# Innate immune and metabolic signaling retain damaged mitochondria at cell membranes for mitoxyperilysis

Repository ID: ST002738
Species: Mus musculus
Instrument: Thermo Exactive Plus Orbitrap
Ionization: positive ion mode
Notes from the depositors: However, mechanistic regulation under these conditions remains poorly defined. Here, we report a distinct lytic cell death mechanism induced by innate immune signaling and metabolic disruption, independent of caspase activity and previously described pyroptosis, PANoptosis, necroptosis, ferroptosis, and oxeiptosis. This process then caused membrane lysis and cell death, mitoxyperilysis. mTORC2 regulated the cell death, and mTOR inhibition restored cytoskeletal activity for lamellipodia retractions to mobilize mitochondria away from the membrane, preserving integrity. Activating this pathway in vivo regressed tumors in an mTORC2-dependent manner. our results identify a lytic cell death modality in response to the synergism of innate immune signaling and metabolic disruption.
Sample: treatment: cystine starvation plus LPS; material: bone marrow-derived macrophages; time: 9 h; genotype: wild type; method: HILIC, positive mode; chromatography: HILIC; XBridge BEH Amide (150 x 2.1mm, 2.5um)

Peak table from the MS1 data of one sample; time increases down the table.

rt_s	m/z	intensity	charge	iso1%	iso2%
1382	199.001	2.9e6	-	-	-
1384	98.071	3.0e6	1	4	-
1384	102.055	2.2e6	1	4	-
1394	179.092	1.2e6	-	-	-
1396	98.071	2.2e6	-	-	-
1396	84.044	2.5e5	-	-	-
1399	215.011	9.9e5	-	-	-
1399	195.005	3.0e5	-	-	-
1401	200.996	1.1e6	-	-	-
1413	278.953	2.9e5	-	-	-
1416	126.102	6.5e5	-	-	-
1438	161.968	2.7e5	-	-	-
1438	98.961	2.2e5	-	-	-
1440	154.977	2.2e6	-	-	-
1440	214.987	6.1e5	1	8	-
1440	116.972	4.2e5	-	-	-
1440	217.011	3.5e5	-	-	-
1440	131.930	3.2e5	-	-	-
1440	193.930	2.6e5	-	-	-
1443	196.950	5.6e5	-	-	-
1443	179.978	2.3e5	-	-	-
1443	118.967	2.2e5	-	-	-
1477	61.029	2.2e5	-	-	-
1487	255.963	2.3e5	-	-	-
1497	86.060	3.2e5	-	-	-
1497	61.029	2.7e5	-	-	-
1497	187.133	2.7e5	-	-	-
1504	145.097	5.0e5	-	-	-
1524	131.118	1.1e6	-	-	-
1541	161.024	2.6e5	-	-	-
1565	343.645	2.4e6	1	4	-
1575	685.279	5.1e5	1	25	-
1580	344.141	3.5e5	2	27	-
1580	176.091	2.4e5	-	-	-
1587	370.103	3.3e5	-	-	-
1599	168.982	2.6e5	-	-	-
1660	89.107	4.7e5	-	-	-
1665	72.081	1.6e6	1	5	-
1704	167.048	2.5e5	-	-	-
1707	119.019	6.6e5	-	-	-
1709	183.061	8.5e5	1	6	-
1716	166.051	2.1e5	-	-	-
1719	144.032	1.4e6	-	-	-
1724	184.045	2.6e6	1	14	-
1724	126.022	8.4e5	-	-	-
1726	161.029	1.8e6	-	-	-
1726	165.051	1.6e6	-	-	-
1726	82.998	2.5e5	-	-	-
1729	245.123	2.6e5	-	-	-
1741	143.019	8.4e5	-	-	-
1741	297.985	3.2e5	-	-	-
1741	163.027	2.5e5	-	-	-
1741	315.995	2.4e5	-	-	-
1743	143.036	1.2e6	-	-	-
1743	201.072	9.9e5	1	7	14
1743	125.028	2.5e5	-	-	-
1746	186.043	3.7e5	-	-	-
1746	179.040	3.5e5	-	-	-
1746	82.537	2.9e5	-	-	-
1746	274.969	2.2e5	-	-	-
1748	101.008	7.9e5	-	-	-
1748	125.025	7.3e5	-	-	-
1748	284.046	3.0e5	-	-	-
1750	202.056	6.1e5	-	-	-
1753	162.030	2.2e5	-	-	-
1780	263.145	6.3e5	-	-	-
1909	215.995	4.9e5	-	-	-
1909	172.977	3.3e5	-	-	-
1943	200.023	4.0e5	-	-	-
1945	98.975	2.2e6	1	3	-
1948	132.958	2.7e6	-	-	-
1948	153.979	2.0e6	-	-	-
1948	191.995	1.4e6	-	-	-
1948	232.997	1.4e6	-	-	-
1948	114.947	9.4e5	-	-	-
1948	156.975	8.4e5	-	-	-
1948	173.961	5.9e5	-	-	-
1948	288.908	3.8e5	-	-	-
1948	272.936	3.5e5	-	-	-
1948	329.935	2.3e5	-	-	-
1955	140.002	1.7e6	-	-	-
1955	176.023	5.4e5	-	-	-
1963	158.012	2.9e6	-	-	-
1963	191.971	8.5e5	-	-	-
1963	158.996	7.2e5	-	-	-
1963	193.996	6.9e5	-	-	-
1963	233.021	3.8e5	-	-	-
1965	177.980	1.5e6	-	-	-
1977	195.991	2.7e5	-	-	-
1977	151.985	2.4e5	-	-	-
2004	177.007	4.7e5	-	-	-
2014	217.049	2.5e5	-	-	-
2048	116.986	5.7e5	-	-	-
2072	181.033	2.3e5	-	-	-
2082	227.179	2.2e5	-	-	-
2094	179.035	4.7e5	-	-	-
2177	102.055	1.5e6	-	-	-
2197	119.085	4.4e5	-	-	-
2219	529.889	1.6e6	-	-	-
2219	547.900	1.6e6	1	27	-
2219	172.988	1.3e6	-	-	-
2219	133.974	1.1e6	-	-	-
2219	131.974	1.0e6	-	-	-
2219	175.001	9.5e5	-	-	-
2219	190.987	7.9e5	-	-	-
2219	160.005	5.8e5	-	-	-
2219	565.910	4.7e5	-	-	-
2219	135.970	4.5e5	-	-	-
2219	131.961	4.5e5	-	-	-
2219	150.969	4.0e5	-	-	-
2219	176.996	3.6e5	-	-	-
2219	219.018	2.6e5	-	-	-
2219	210.993	2.5e5	-	-	-
2219	277.072	2.4e5	-	-	-
2219	545.905	2.3e5	-	-	-
2219	193.011	2.3e5	-	-	-
2221	99.512	2.8e5	-	-	-
2258	286.273	5.4e5	-	-	-
2260	298.281	5.7e5	-	-	-
2295	315.308	8.4e5	-	-	-
2302	143.107	2.1e5	-	-	-
2314	265.252	2.8e5	-	-	-
2390	295.262	2.5e5	-	-	-
2416	289.292	2.2e5	-	-	-
2433	101.060	2.4e5	-	-	-
2450	61.042	3.1e5	-	-	-
2453	157.974	2.6e6	-	-	-
2453	312.289	6.6e5	-	-	-
2468	208.190	4.2e5	1	13	-
2482	288.289	1.3e6	-	-	-
2485	62.049	2.6e5	-	-	-
2494	273.220	2.6e5	-	-	-
2497	61.048	1.6e6	-	-	-
2497	104.070	2.3e5	-	-	-
2499	297.278	2.8e6	-	-	-
2499	269.247	7.4e5	-	-	-
2499	168.998	7.2e5	-	-	-
2499	272.266	5.3e5	-	-	-
2499	223.111	2.3e5	-	-	-
2502	96.995	2.7e5	-	-	-
2507	74.060	2.0e6	-	-	-
2509	87.092	2.4e6	1	5	-
2509	165.054	1.8e6	-	-	-
2509	161.096	1.4e6	-	-	-
2509	103.086	8.0e5	-	-	-
2509	75.055	7.2e5	-	-	-
2509	203.106	5.3e5	-	-	-
2509	137.060	4.1e5	-	-	-
2509	76.039	2.9e5	-	-	-
2512	101.071	2.0e6	1	4	-
2512	83.060	1.8e6	1	4	-
2512	119.081	9.3e5	1	5	-
2512	126.102	9.0e5	-	-	-
2512	128.118	6.2e5	-	-	-
2512	87.055	3.3e5	-	-	-
2512	142.097	2.6e5	-	-	-
2512	117.066	2.6e5	-	-	-
2512	114.066	2.3e5	-	-	-
2514	124.087	4.4e5	-	-	-
2514	98.071	3.0e5	-	-	-
2514	140.082	2.5e5	-	-	-
2516	189.058	1.3e6	1	6	-
2516	165.021	1.3e6	-	-	-
2516	89.071	6.0e5	-	-	-
2516	147.011	3.8e5	-	-	-
2516	191.073	3.0e5	-	-	-
2516	194.117	2.6e5	-	-	-
2521	251.185	3.1e5	-	-	-
2521	201.159	2.8e5	-	-	-
2524	123.080	7.3e5	-	-	-
2524	115.075	3.4e5	-	-	-
2524	100.112	3.4e5	-	-	-
2524	171.138	3.1e5	-	-	-
2524	109.101	2.9e5	-	-	-
2524	155.106	2.6e5	-	-	-
2524	191.179	2.4e5	-	-	-
2524	195.138	2.4e5	-	-	-
2524	135.117	2.3e5	-	-	-
2524	121.101	2.3e5	-	-	-
2524	141.091	2.3e5	-	-	-
2524	125.096	2.2e5	-	-	-
2524	111.080	2.2e5	-	-	-
2524	181.122	2.1e5	-	-	-
2526	399.249	1.4e6	1	19	-
2526	276.195	1.1e6	-	-	-
2526	149.060	9.7e5	-	-	-
2526	199.169	8.9e5	1	13	-
2526	111.117	5.5e5	-	-	-
2526	336.310	5.1e5	-	-	-
2526	388.316	4.1e5	-	-	-
2526	163.075	4.0e5	-	-	-
2526	330.263	3.7e5	-	-	-
2526	291.252	3.4e5	-	-	-
2526	308.279	2.5e5	-	-	-
2526	457.303	2.4e5	-	-	-
2526	227.200	2.1e5	-	-	-
2529	149.023	2.4e6	1	8	-
2529	279.158	1.1e6	1	15	-
2529	158.154	6.0e5	-	-	-
2529	205.086	3.6e5	-	-	-
